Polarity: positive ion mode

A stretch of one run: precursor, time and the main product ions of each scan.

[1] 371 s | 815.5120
	815.5170 , 1000
	729.3997 , 52
	567.3029 , 41
	185.0708 , 31
	139.0782 , 30
	809.4888 , 27
	813.5533 , 27
	730.4095 , 26
	277.1534 , 25
	463.2533 , 24
	645.3027 , 24
	783.3780 , 24
	275.1833 , 23
	485.3677 , 23
	345.3523 , 22
	396.1451 , 21
	674.3876 , 21
	167.1073 , 20
	527.4218 , 20
	584.2748 , 20
	293.1789 , 18
	376.8611 , 18
	500.3174 , 18
	502.0629 , 18
	89.0587 , 17
	204.0922 , 17
	252.1993 , 17
	762.4368 , 17
	219.1363 , 16
	285.1784 , 16
	598.3812 , 16
	721.4276 , 16
	135.0062 , 15
	239.0840 , 15
	365.7077 , 15
	486.9481 , 15

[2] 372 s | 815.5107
	815.5141 , 1000
	133.0850 , 33
	331.1682 , 31
	798.5431 , 27
	577.2401 , 25
	438.1163 , 24
	265.0314 , 24
	178.1140 , 23
	629.9714 , 22
	729.4347 , 22
	409.2358 , 21
	415.0811 , 21
	676.3034 , 21
	277.2632 , 20
	743.4257 , 20
	175.1027 , 20
	621.3641 , 20
	627.3341 , 20
	663.2808 , 20
	324.8521 , 19
	339.1360 , 19
	517.1296 , 19
	741.9424 , 19
	125.1357 , 18
	227.0545 , 18
	332.0742 , 18
	385.2182 , 18
	387.1446 , 18
	419.2016 , 18
	608.7156 , 18
	749.0478 , 18
	309.1276 , 17
	375.2201 , 17
	689.4218 , 17
	137.1320 , 16
	245.1004 , 16

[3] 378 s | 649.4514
	649.4538 , 1000
	647.4078 , 233
	646.8960 , 121
	103.0438 , 78
	646.3942 , 74
	647.3447 , 74
	449.5030 , 66
	232.1279 , 64
	340.2288 , 60
	308.9861 , 59
	231.1762 , 57
	337.1989 , 57
	274.9276 , 53
	285.1024 , 53
	411.3673 , 53
	259.1504 , 49
	325.2862 , 49
	485.6760 , 49
	645.8797 , 49
	353.0631 , 47
	647.8952 , 47
	224.9030 , 45
	353.2811 , 45
	355.7069 , 45
	563.1486 , 45
	251.1353 , 43
	369.2489 , 43
	440.0294 , 43
	458.2422 , 43
	534.3229 , 43
	550.3140 , 43
	117.0900 , 42
	121.1015 , 42
	169.1251 , 42
	477.2563 , 42
	624.1945 , 42

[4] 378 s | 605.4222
	605.4227 , 1000
	603.3726 , 146
	602.3698 , 107
	393.2014 , 81
	489.2990 , 81
	133.0890 , 75
	345.6987 , 73
	276.1566 , 65
	602.4894 , 65
	178.1206 , 63
	323.1678 , 63
	117.0905 , 61
	285.9385 , 58
	553.3465 , 58
	293.1641 , 56
	233.2372 , 54
	551.3732 , 54
	578.2563 , 54
	136.0518 , 52
	565.3261 , 52
	584.1813 , 52
	398.2123 , 50
	437.2026 , 50
	539.3202 , 50
	415.2226 , 48
	500.1096 , 48
	593.7483 , 48
	184.0768 , 46
	263.0811 , 46
	285.1055 , 46
	291.1723 , 46
	485.2386 , 46
	497.1542 , 46
	584.3954 , 46
	267.2122 , 44
	451.3221 , 44

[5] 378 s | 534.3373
	534.3399 , 1000
	531.3864 , 692
	532.3881 , 305
	531.8311 , 157
	532.3414 , 105
	377.0165 , 95
	177.1146 , 88
	524.8137 , 85
	451.8791 , 83
	368.1681 , 75
	508.3131 , 73
	323.2542 , 68
	531.3309 , 68
	215.0791 , 65
	254.1359 , 65
	369.1923 , 65
	211.1668 , 62
	221.1414 , 60
	311.2538 , 60
	495.8014 , 60
	272.0407 , 57
	517.1758 , 57
	110.0294 , 55
	224.0616 , 55
	371.2202 , 55
	391.1996 , 55
	524.3059 , 55
	531.2986 , 55
	89.0520 , 52
	349.1908 , 52
	113.1324 , 50
	209.1086 , 50
	509.8415 , 50
	520.6378 , 50
	318.1693 , 47
	362.0978 , 47

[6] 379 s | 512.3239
	512.3216 , 1000
	509.3191 , 248
	133.0864 , 206
	510.3266 , 199
	417.7411 , 175
	327.2010 , 169
	321.1205 , 135
	489.2939 , 135
	509.8126 , 132
	155.1001 , 117
	232.1335 , 110
	188.1041 , 107
	480.3245 , 107
	329.2094 , 92
	89.0611 , 89
	124.0816 , 89
	475.8023 , 89
	213.0409 , 80
	277.1797 , 80
	369.2240 , 80
	427.0954 , 80
	213.1065 , 77
	287.7680 , 77
	360.7447 , 77
	390.1140 , 77
	211.1487 , 74
	213.1819 , 74
	494.3435 , 74
	368.0734 , 71
	474.3694 , 71
	193.0475 , 68
	207.0568 , 68
	383.8663 , 68
	414.2881 , 68
	439.2510 , 68
	169.1990 , 64

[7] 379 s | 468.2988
	468.3002 , 1000
	85.0995 , 213
	177.1120 , 160
	466.3153 , 98
	429.3327 , 80
	403.1710 , 78
	325.0950 , 71
	393.1956 , 71
	294.2071 , 69
	155.0970 , 67
	221.1385 , 67
	329.0694 , 64
	93.0673 , 62
	278.1204 , 62
	189.0833 , 60
	405.2086 , 60
	329.6960 , 58
	425.3341 , 58
	102.0590 , 56
	140.0259 , 56
	275.0556 , 56
	277.1471 , 56
	203.1785 , 53
	250.9680 , 53
	275.2023 , 53
	398.6899 , 53
	210.1152 , 51
	235.0262 , 51
	290.1518 , 51
	320.8130 , 51
	376.1970 , 51
	394.1802 , 51
	426.3062 , 51
	213.7587 , 49
	341.1441 , 49
	373.3390 , 49

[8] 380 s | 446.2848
	446.2839 , 1000
	443.3357 , 190
	444.3368 , 175
	177.1144 , 75
	166.0910 , 60
	444.2960 , 57
	133.0860 , 56
	319.2289 , 55
	188.1002 , 41
	265.1603 , 38
	437.1944 , 38
	85.0952 , 36
	222.1361 , 34
	144.0673 , 33
	155.1037 , 33
	367.1413 , 33
	376.0885 , 33
	194.0804 , 32
	257.0894 , 32
	164.1051 , 31
	89.0539 , 30
	363.0065 , 30
	427.3582 , 30
	151.1111 , 28
	245.1537 , 28
	369.2448 , 27
	207.1329 , 26
	364.0667 , 26
	284.1395 , 25
	221.1375 , 24
	329.6756 , 24
	399.2793 , 24
	128.1477 , 23
	222.1907 , 23
	277.0918 , 23
	443.2645 , 23

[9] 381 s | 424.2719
	424.2707 , 1000
	133.0855 , 128
	239.1461 , 74
	155.0973 , 72
	240.1442 , 72
	400.1715 , 58
	135.0847 , 53
	407.2103 , 49
	227.0280 , 47
	329.6851 , 45
	364.2067 , 44
	413.2711 , 44
	232.1281 , 42
	265.2475 , 42
	221.1383 , 41
	177.1061 , 39
	259.0819 , 39
	127.1493 , 38
	422.2501 , 38
	156.9514 , 36
	226.0856 , 36
	313.1475 , 33
	356.2415 , 33
	367.0442 , 33
	421.2657 , 33
	421.7538 , 33
	87.0433 , 31
	89.0604 , 31
	124.0799 , 31
	233.0729 , 31
	280.2005 , 31
	261.2380 , 30
	178.1667 , 28
	321.1283 , 28
	391.3277 , 28
	231.1673 , 27

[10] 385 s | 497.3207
	497.3185 , 1000
	133.0844 , 138
	494.3083 , 48
	155.0989 , 47
	327.1865 , 45
	494.8090 , 45
	89.0582 , 43
	257.2438 , 41
	144.0757 , 39
	177.1110 , 36
	221.1385 , 34
	169.1749 , 33
	495.3362 , 33
	213.2201 , 31
	113.1302 , 30
	495.3872 , 29
	395.7320 , 29
	395.2427 , 24
	451.7361 , 22
	468.7803 , 21
	323.2381 , 20
	435.2063 , 20
	284.1806 , 20
	396.7269 , 20
	333.1291 , 19
	486.3667 , 19
	85.1023 , 18
	121.0726 , 18
	107.0693 , 18
	377.2312 , 18
	419.2168 , 18
	283.1759 , 17
	460.2685 , 17
	484.2971 , 17
	222.1415 , 16
	87.0365 , 15

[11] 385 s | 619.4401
	619.4376 , 1000
	540.0038 , 467
	245.9361 , 194
	475.9923 , 161
	477.9873 , 156
	393.9718 , 130
	558.0156 , 124
	287.9481 , 108
	247.9325 , 106
	331.9508 , 104
	413.9769 , 100
	311.9460 , 97
	455.9856 , 96
	289.9436 , 95
	351.9597 , 84
	243.9409 , 82
	274.9314 , 70
	246.9216 , 66
	415.9673 , 66
	269.9371 , 65
	267.9402 , 60
	291.9352 , 59
	285.9514 , 57
	373.9625 , 54
	288.9313 , 53
	349.9642 , 53
	333.9517 , 52
	329.9596 , 51
	168.0020 , 49
	309.9478 , 47
	457.9832 , 43
	266.9307 , 43
	290.9261 , 42
	250.9129 , 41
	352.9406 , 38
	227.9254 , 38

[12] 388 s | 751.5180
	751.5184 , 1000
	751.3643 , 6

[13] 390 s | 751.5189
	751.5175 , 1000
	749.4297 , 6

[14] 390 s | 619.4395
	619.4393 , 1000
	540.0066 , 122
	393.9698 , 47
	477.9879 , 44
	558.0167 , 41
	455.9860 , 35
	413.9773 , 34
	475.9921 , 32
	331.9522 , 30
	245.9351 , 27
	243.9395 , 26
	290.9260 , 25
	274.9315 , 24
	415.9725 , 22
	541.0063 , 21
	247.9315 , 21
	351.9613 , 21
	349.9640 , 20
	287.9470 , 20
	289.9415 , 18
	373.9628 , 16
	246.9222 , 15
	291.9370 , 15
	185.9488 , 14
	309.9517 , 13
	285.9460 , 12
	254.9257 , 11
	311.9420 , 11
	333.9487 , 11
	265.9409 , 11
	248.9149 , 10
	329.9522 , 10
	414.9593 , 10
	210.9186 , 10
	411.9794 , 10
	225.9268 , 10

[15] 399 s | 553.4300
	133.0849 , 1000
	371.2273 , 937
	553.4377 , 715
	177.1106 , 664
	89.0578 , 487
	327.2003 , 236
	283.1734 , 187
	221.1420 , 185
	372.2260 , 185
	87.0467 , 124
	551.3563 , 122
	265.1555 , 119
	316.0323 , 112
	205.1461 , 102
	85.0984 , 100
	223.1513 , 90
	357.1982 , 88
	482.3335 , 88
	127.1498 , 85
	373.2340 , 85
	421.3477 , 83
	99.1169 , 75
	267.1752 , 75
	271.2591 , 75
	455.3882 , 75
	189.0427 , 71
	527.7503 , 71
	183.2124 , 68
	359.3180 , 68
	117.0855 , 66
	125.0573 , 66
	239.1646 , 66
	222.1379 , 63
	425.1552 , 61
	505.3615 , 61
	522.2874 , 58

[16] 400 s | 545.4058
	545.3987 , 1000
	543.3923 , 90
	89.0583 , 89
	260.1425 , 58
	177.1125 , 57
	543.3267 , 57
	542.4117 , 49
	166.0863 , 46
	489.1971 , 39
	537.2805 , 39
	111.1146 , 37
	498.1163 , 36
	529.6128 , 36
	184.2171 , 34
	487.4406 , 34
	542.2623 , 34
	527.4012 , 33
	251.0879 , 32
	175.1256 , 30
	235.0860 , 30
	125.0846 , 28
	191.1794 , 28
	144.0694 , 27
	307.2650 , 27
	392.3053 , 27
	187.1175 , 26
	388.6956 , 26
	542.6029 , 26
	119.1033 , 25
	375.1861 , 25
	539.3234 , 25
	542.9489 , 25
	117.0881 , 24
	331.2810 , 24
	503.3171 , 24
	345.2040 , 23

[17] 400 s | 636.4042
	633.4556 , 1000
	636.4078 , 695
	634.4566 , 343
	614.9327 , 58
	133.0851 , 53
	270.3141 , 49
	633.9051 , 48
	633.3602 , 43
	453.1021 , 40
	633.3249 , 40
	634.3082 , 39
	81.0567 , 38
	128.0622 , 38
	177.1232 , 38
	588.4533 , 37
	233.0700 , 36
	311.0927 , 34
	203.1053 , 33
	284.1906 , 33
	395.1481 , 32
	581.0064 , 32
	632.8932 , 32
	153.1039 , 30
	213.1615 , 30
	422.3696 , 30
	591.3463 , 30
	201.1637 , 29
	95.0873 , 28
	594.3403 , 28
	185.1288 , 27
	215.1453 , 27
	298.1616 , 27
	392.3208 , 27
	539.9882 , 27
	80.0506 , 26
	271.0329 , 26

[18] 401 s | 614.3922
	614.3933 , 1000
	133.0876 , 158
	612.4095 , 144
	611.3809 , 124
	415.2592 , 102
	597.4571 , 100
	611.9172 , 79
	283.1767 , 71
	597.4128 , 65
	221.1219 , 56
	523.2593 , 56
	315.2862 , 50
	376.3099 , 50
	243.1562 , 48
	447.3165 , 48
	183.2084 , 47
	543.2755 , 47
	601.3674 , 47
	123.0802 , 45
	213.1130 , 45
	265.0635 , 44
	376.1262 , 44
	403.3358 , 44
	437.1075 , 42
	245.1373 , 40
	276.1484 , 40
	328.1952 , 40
	549.3639 , 40
	598.4213 , 40
	307.2631 , 39
	392.2941 , 39
	432.7363 , 39
	179.1496 , 35
	437.2094 , 35

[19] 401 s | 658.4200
	658.4158 , 1000
	89.0565 , 137
	641.4809 , 131
	227.2369 , 111
	655.4032 , 97
	204.0173 , 89
	80.0519 , 83
	133.0888 , 78
	285.2892 , 78
	350.2814 , 76
	642.9610 , 72
	171.0981 , 70
	271.3063 , 68
	621.4199 , 68
	628.9150 , 68
	209.1198 , 66
	183.2139 , 64
	206.1330 , 64
	207.0542 , 64
	117.0822 , 62
	177.1105 , 62
	551.2466 , 62
	323.2417 , 60
	135.0802 , 58
	531.3967 , 58
	557.4715 , 58
	654.9167 , 58
	656.3798 , 58
	219.0247 , 56
	503.3074 , 56
	132.0737 , 54
	290.2263 , 54
	367.2320 , 52
	175.0927 , 50
	213.0925 , 50
	312.2745 , 50

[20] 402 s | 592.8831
	592.8812 , 1000
	590.4338 , 631
	589.4241 , 526
	547.3522 , 183
	590.3882 , 149
	413.3706 , 123
	409.3510 , 113
	85.0986 , 111
	89.0588 , 99
	307.2667 , 86
	177.1100 , 75
	395.3730 , 68
	591.3309 , 68
	162.1097 , 65
	281.1656 , 62
	590.8892 , 62
	279.2049 , 60
	499.7919 , 60
	145.0175 , 58
	327.2069 , 56
	98.9812 , 55
	146.0931 , 55
	411.3532 , 55
	429.3657 , 53
	117.0885 , 51
	133.0893 , 51
	155.0992 , 51
	368.7289 , 50
	514.9355 , 50
	107.0680 , 48
	301.2739 , 48
	321.1772 , 48
	569.9622 , 48
	221.1405 , 46
	315.2893 , 46
	313.0169 , 44

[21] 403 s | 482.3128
	482.3146 , 1000
	465.3811 , 310
	283.1732 , 217
	89.0573 , 117
	133.0838 , 114
	479.3157 , 109
	177.1068 , 95
	480.3616 , 79
	315.2848 , 72
	479.4104 , 64
	466.3544 , 62
	113.1334 , 60
	95.0913 , 52
	100.1187 , 50
	131.1047 , 47
	301.2160 , 45
	301.2799 , 45
	480.7894 , 45
	125.1317 , 43
	258.2510 , 43
	330.2901 , 43
	474.5091 , 43
	87.0416 , 41
	184.2100 , 41
	207.0538 , 41
	377.2010 , 41
	279.1886 , 40
	395.2309 , 38
	480.3153 , 38
	204.0093 , 36
	284.1751 , 36
	457.1894 , 34
	463.0836 , 34
	155.1054 , 33
	213.1581 , 33
	479.7931 , 33

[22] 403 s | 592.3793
	592.3784 , 1000
	589.4276 , 518
	590.4228 , 146
	589.9078 , 65
	89.0587 , 57
	410.3511 , 49
	133.0848 , 44
	409.3447 , 42
	113.1315 , 39
	315.2947 , 38
	443.3372 , 32
	387.9524 , 31
	109.1076 , 29
	547.2192 , 29
	395.3718 , 26
	537.2883 , 26
	585.3759 , 25
	145.0149 , 23
	283.2714 , 23
	447.2631 , 23
	548.3018 , 23
	590.2348 , 23
	101.0596 , 23
	206.1651 , 23
	559.3066 , 23
	580.3249 , 23
	586.3339 , 23
	237.1475 , 22
	327.2251 , 22
	414.3764 , 22
	462.1682 , 22
	555.3444 , 22
	377.1920 , 21
	449.0498 , 21
	528.3455 , 21
	432.1942 , 20

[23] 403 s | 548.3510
	548.3557 , 1000
	545.4039 , 555
	546.4090 , 239
	133.0840 , 70
	546.3360 , 50
	85.1002 , 41
	89.0636 , 39
	546.4661 , 30
	179.1062 , 29
	167.1058 , 28
	474.7125 , 28
	345.2441 , 27
	445.7076 , 25
	145.0740 , 24
	231.0305 , 24
	295.1987 , 24
	182.1289 , 24
	177.1130 , 22
	446.2642 , 22
	503.1514 , 22
	102.0664 , 21
	337.1713 , 21
	187.9486 , 20
	398.2816 , 20
	466.7323 , 20
	217.1310 , 20
	538.8635 , 20
	319.1409 , 19
	537.3484 , 19
	124.0764 , 18
	227.2345 , 18
	462.9843 , 18
	503.2288 , 18
	175.0936 , 17
	250.1765 , 17
	385.2466 , 17

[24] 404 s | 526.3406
	526.3416 , 1000
	133.0848 , 196
	177.1077 , 131
	509.4070 , 131
	169.1916 , 93
	89.0567 , 88
	523.3453 , 82
	510.3963 , 78
	510.4303 , 74
	99.1184 , 71
	327.1985 , 68
	196.1329 , 67
	186.9122 , 56
	283.1812 , 53
	102.0676 , 51
	465.3780 , 51
	451.4239 , 49
	524.6528 , 48
	448.2903 , 47
	181.1162 , 41
	260.0492 , 36
	523.9744 , 36
	97.0984 , 33
	379.0119 , 33
	441.2797 , 33
	189.0496 , 31
	221.1350 , 31
	327.1702 , 31
	421.2652 , 31
	208.0502 , 30
	287.1445 , 30
	341.3009 , 30
	497.7105 , 30
	524.3633 , 30
	267.0928 , 29
	523.8596 , 29

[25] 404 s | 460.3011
	460.2972 , 1000
	457.3511 , 620
	458.3510 , 303
	89.0542 , 92
	351.2246 , 92
	423.3882 , 86
	277.1244 , 78
	407.1658 , 70
	133.0835 , 63
	261.0528 , 63
	251.1658 , 61
	269.1928 , 61
	177.1089 , 59
	113.1276 , 57
	90.9966 , 53
	211.1489 , 53
	257.2497 , 53
	389.2466 , 53
	431.7707 , 51
	450.7617 , 51
	126.0972 , 49
	188.0984 , 49
	131.1032 , 47
	279.2262 , 47
	326.1069 , 47
	440.3411 , 47
	191.1349 , 43
	94.0724 , 41
	415.1954 , 41
	279.7036 , 39
	331.2250 , 39
	319.2237 , 37
	321.1658 , 37
	399.3019 , 37
	443.3937 , 37
	99.1174 , 35

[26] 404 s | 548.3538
	548.3529 , 1000
	545.3994 , 292
	546.4026 , 127
	545.3371 , 62
	177.1107 , 48
	89.0579 , 46
	133.0848 , 35
	221.1380 , 28
	151.0951 , 27
	207.0491 , 21
	85.0955 , 20
	345.2302 , 18
	489.3493 , 18
	511.2906 , 18
	99.1141 , 17
	206.1346 , 17
	446.2839 , 17
	544.8885 , 17
	97.1063 , 16
	199.1139 , 16
	232.1332 , 16
	309.9510 , 16
	399.7188 , 16
	490.8345 , 16
	144.0820 , 15
	245.0682 , 15
	367.2541 , 15
	545.8545 , 15
	389.2154 , 14
	307.2657 , 14
	487.3707 , 14
	265.0922 , 13
	171.0414 , 13
	304.6766 , 13
	495.2642 , 13
	527.8586 , 13

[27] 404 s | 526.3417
	526.3395 , 1000
	89.0577 , 95
	523.3340 , 78
	523.8306 , 71
	524.6559 , 71
	509.4104 , 56
	524.3300 , 47
	523.2647 , 43
	177.1107 , 41
	510.4088 , 38
	349.7111 , 37
	524.0558 , 36
	502.7694 , 34
	199.1236 , 33
	471.2700 , 33
	85.0998 , 32
	221.1345 , 32
	328.2411 , 29
	523.1249 , 29
	328.2143 , 28
	445.8802 , 28
	523.9700 , 27
	263.1116 , 26
	287.2036 , 26
	359.1498 , 26
	303.1114 , 25
	417.2735 , 25
	155.0962 , 24
	288.1469 , 23
	459.2888 , 23
	283.1741 , 22

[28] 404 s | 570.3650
	570.3646 , 1000
	133.0855 , 154
	89.0613 , 77
	567.8722 , 63
	553.4374 , 61
	271.2599 , 41
	327.2000 , 36
	568.3528 , 36
	301.1925 , 34
	363.2384 , 34
	565.4019 , 34
	107.0697 , 33
	313.1265 , 33
	320.6738 , 33
	195.1231 , 29
	349.0301 , 29
	567.3524 , 29
	189.1121 , 28
	265.1684 , 26
	510.4179 , 26
	131.0680 , 25
	532.2673 , 25
	199.1308 , 24
	371.2358 , 23
	407.2074 , 23
	505.8022 , 23
	534.3503 , 23
	549.2816 , 23
	177.1109 , 22
	398.1822 , 22
	568.2513 , 22
	196.0777 , 21
	227.2462 , 21
	510.3644 , 21

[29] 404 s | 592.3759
	592.3789 , 1000
	589.4285 , 476
	590.4241 , 182
	177.1123 , 94
	288.1302 , 42
	551.2763 , 41
	325.2739 , 40
	227.2408 , 38
	83.0811 , 37
	449.1152 , 37
	589.8712 , 37
	264.2444 , 36
	230.1018 , 34
	526.2457 , 34
	583.3311 , 34
	313.1537 , 33
	560.8900 , 31
	414.3878 , 30
	589.9358 , 29
	279.7043 , 28
	447.2502 , 28
	569.2804 , 27
	232.1244 , 26
	392.3513 , 26
	559.3071 , 26
	577.3851 , 26
	87.0396 , 25
	191.1068 , 25
	281.1813 , 25
	526.3453 , 25
	282.8791 , 24
	465.0316 , 24
	466.2841 , 24
	493.9636 , 24
	550.0930 , 24
	254.0788 , 23

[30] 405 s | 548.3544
	548.3524 , 1000
	545.4036 , 276
	546.4052 , 211
	89.0582 , 74
	177.1108 , 72
	133.0852 , 62
	545.8418 , 48
	546.3198 , 46
	538.8605 , 38
	523.2599 , 34
	283.1639 , 31
	537.3583 , 31
	184.2102 , 28
	537.8547 , 26
	183.0574 , 25
	183.1337 , 25
	516.4584 , 25
	85.0993 , 25
	195.1110 , 25
	365.1573 , 24
	390.7104 , 24
	287.2091 , 23
	441.7769 , 23
	188.1144 , 22
	437.2295 , 22
	115.0027 , 22
	179.1458 , 22
	190.1287 , 22
	501.9025 , 22
	534.4713 , 22
	539.3536 , 22
	83.0829 , 21
	97.1001 , 21
	254.0975 , 21
	377.2089 , 21
	329.2703 , 20

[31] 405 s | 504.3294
	504.3274 , 1000
	501.3781 , 574
	502.3801 , 272
	173.1122 , 74
	155.0975 , 72
	271.2722 , 63
	87.0449 , 58
	502.3284 , 50
	127.1469 , 46
	486.3422 , 45
	227.1405 , 42
	123.0316 , 38
	112.1187 , 37
	133.0864 , 37
	188.0982 , 37
	239.1349 , 37
	158.9764 , 32
	233.0761 , 30
	283.1750 , 30
	333.1903 , 30
	384.7690 , 30
	244.0635 , 29
	279.2068 , 29
	499.1240 , 28
	398.7214 , 26
	429.0112 , 26
	85.1050 , 25
	134.0886 , 25
	210.1026 , 25
	214.2233 , 25
	221.1645 , 25
	227.2267 , 25
	327.1948 , 25
	277.1620 , 24

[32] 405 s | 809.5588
	809.5574 , 1000
	805.5941 , 58
	119.0896 , 46
	127.1093 , 35
	183.1108 , 35
	489.2760 , 33
	521.3093 , 33
	135.1131 , 32
	631.7654 , 32
	191.0616 , 30
	806.8962 , 30
	807.5434 , 30
	734.3223 , 29
	267.0409 , 28
	127.0311 , 27
	614.2770 , 27
	255.1608 , 25
	556.9440 , 25
	783.4778 , 25
	345.1498 , 24
	646.2423 , 24
	519.2263 , 23
	644.4910 , 23
	704.9058 , 23
	147.0791 , 22
	227.0873 , 22
	241.1530 , 22
	751.0035 , 22
	349.2366 , 21
	682.4301 , 21
	745.1616 , 21
	790.5740 , 21
	201.1078 , 20
	493.7249 , 20
	619.4454 , 20
	722.8757 , 20

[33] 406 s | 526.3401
	526.3414 , 1000
	89.0596 , 94
	133.0842 , 87
	177.1111 , 85
	509.4057 , 70
	523.3245 , 50
	327.2045 , 44
	523.8298 , 42
	166.0873 , 36
	221.1391 , 36
	515.3412 , 31
	239.1461 , 27
	523.6424 , 27
	134.0921 , 25
	315.2954 , 25
	524.6578 , 25
	87.0411 , 24
	90.0648 , 24
	483.3777 , 22
	524.4061 , 22
	99.1183 , 21
	264.1952 , 21
	272.2619 , 20
	514.8998 , 20
	453.2730 , 19
	146.0592 , 19
	506.7581 , 19
	209.1056 , 18
	155.1005 , 18
	323.7174 , 18
	271.2035 , 17
	384.2367 , 17
	222.1507 , 16
	201.1537 , 15

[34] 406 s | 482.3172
	482.3128 , 1000
	89.0585 , 279
	177.1110 , 195
	133.0867 , 182
	466.3822 , 130
	479.2963 , 113
	146.0932 , 91
	127.1462 , 80
	352.2487 , 77
	465.3694 , 64
	114.1405 , 58
	308.1429 , 58
	100.1206 , 55
	151.0947 , 53
	479.3507 , 53
	82.9455 , 51
	168.0677 , 51
	239.1509 , 51
	206.1340 , 49
	111.1147 , 47
	135.1174 , 47
	301.2791 , 47
	377.2094 , 46
	319.1918 , 44
	380.2358 , 44
	457.1842 , 44
	173.1323 , 42
	271.2475 , 42
	343.2636 , 42
	470.2450 , 42
	297.2403 , 40
	416.0371 , 40
	437.2231 , 40
	479.8091 , 40
	85.1027 , 38
	221.1426 , 38

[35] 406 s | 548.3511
	548.3536 , 1000
	545.4016 , 406
	545.3555 , 142
	546.4088 , 95
	133.0808 , 44
	545.8510 , 42
	371.2347 , 39
	289.1557 , 35
	371.1995 , 35
	546.3404 , 35
	279.2033 , 32
	441.2703 , 32
	115.0736 , 31
	224.1023 , 31
	323.2411 , 31
	418.3563 , 31
	99.0812 , 30
	183.0700 , 30
	225.0708 , 30
	370.1904 , 30
	155.0997 , 29
	331.2190 , 29
	527.1804 , 29
	123.0400 , 28
	249.0287 , 28
	296.7450 , 28
	387.2941 , 28
	521.7621 , 28
	525.2934 , 28
	207.1742 , 27
	221.1329 , 27
	353.1995 , 27
	446.2668 , 27
	523.3447 , 27
	189.9902 , 26
	380.6704 , 26

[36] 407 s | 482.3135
	482.3134 , 1000
	89.0608 , 91
	479.3083 , 70
	133.0850 , 54
	177.1058 , 46
	155.0981 , 38
	283.1742 , 32
	151.0839 , 30
	162.1017 , 27
	465.3788 , 26
	131.0666 , 24
	313.2423 , 23
	380.2256 , 20
	257.1591 , 20
	425.3113 , 20
	127.1471 , 19
	183.2095 , 19
	383.2929 , 19
	432.3598 , 18
	179.0749 , 17
	208.1199 , 17
	257.1913 , 16
	380.1394 , 16
	386.9476 , 16
	123.0374 , 16
	178.0138 , 16
	221.1407 , 16
	421.3564 , 16
	232.1357 , 15
	289.1671 , 15
	354.1413 , 15
	247.1290 , 14
	324.9865 , 14
	85.0980 , 14
	416.1857 , 14
	435.1583 , 14

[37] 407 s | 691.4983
	691.4962 , 1000
	688.4401 , 125
	687.9524 , 89
	689.4063 , 71
	689.4517 , 59
	688.9016 , 48
	437.2114 , 44
	215.1261 , 41
	528.3977 , 41
	338.2410 , 40
	472.2549 , 39
	605.4996 , 35
	125.0960 , 32
	357.1265 , 32
	480.9717 , 32
	510.6667 , 32
	687.4447 , 32
	89.0556 , 31
	276.1581 , 31
	479.2245 , 31
	540.0123 , 31
	161.0078 , 30
	172.0854 , 28
	195.1276 , 28
	602.7387 , 28
	153.0343 , 27
	331.2285 , 27
	520.2706 , 27
	549.3123 , 27
	91.0632 , 26
	689.4990 , 26
	305.1535 , 24
	441.2330 , 24
	671.2836 , 24
	251.0818 , 23
	275.0699 , 23

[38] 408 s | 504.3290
	504.3286 , 1000
	501.3778 , 359
	502.3820 , 123
	177.1100 , 82
	133.0883 , 53
	113.1311 , 45
	188.0995 , 42
	199.1449 , 42
	415.2787 , 39
	103.0751 , 38
	180.1079 , 35
	296.1677 , 35
	484.2821 , 33
	265.1610 , 32
	340.7133 , 31
	433.2087 , 31
	406.2429 , 30
	155.0997 , 28
	207.0481 , 28
	407.3466 , 28
	446.1426 , 28
	163.0251 , 27
	321.2541 , 26
	502.7814 , 26
	225.0312 , 23
	316.2762 , 23
	416.2696 , 23
	435.8065 , 23
	85.0623 , 22
	89.0448 , 22
	134.0885 , 21
	271.2616 , 21
	429.3194 , 21
	447.1124 , 21
	450.3283 , 21
	457.0375 , 21

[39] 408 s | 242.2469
	242.2482 , 1000
	135.0475 , 65
	102.0882 , 58

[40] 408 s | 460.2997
	460.3018 , 1000
	457.3507 , 166
	133.0848 , 98
	89.0583 , 97
	177.1137 , 63
	225.0441 , 62
	458.3476 , 57
	223.0621 , 56
	457.7899 , 52
	308.2321 , 48
	458.3173 , 48
	184.1186 , 44
	457.3076 , 39
	221.1393 , 39
	299.0593 , 37
	458.2907 , 35
	333.1479 , 31
	153.0983 , 28
	362.2332 , 28
	83.0840 , 25
	297.0851 , 24
	355.0642 , 22
	85.1019 , 22
	449.3058 , 22
	109.0745 , 21
	415.0251 , 21
	131.0860 , 19
	153.0495 , 19
	300.0877 , 19
	179.1252 , 18
	188.9985 , 18
	210.0047 , 18
	381.3209 , 18
	80.9473 , 18
	227.0198 , 18
	283.1750 , 18
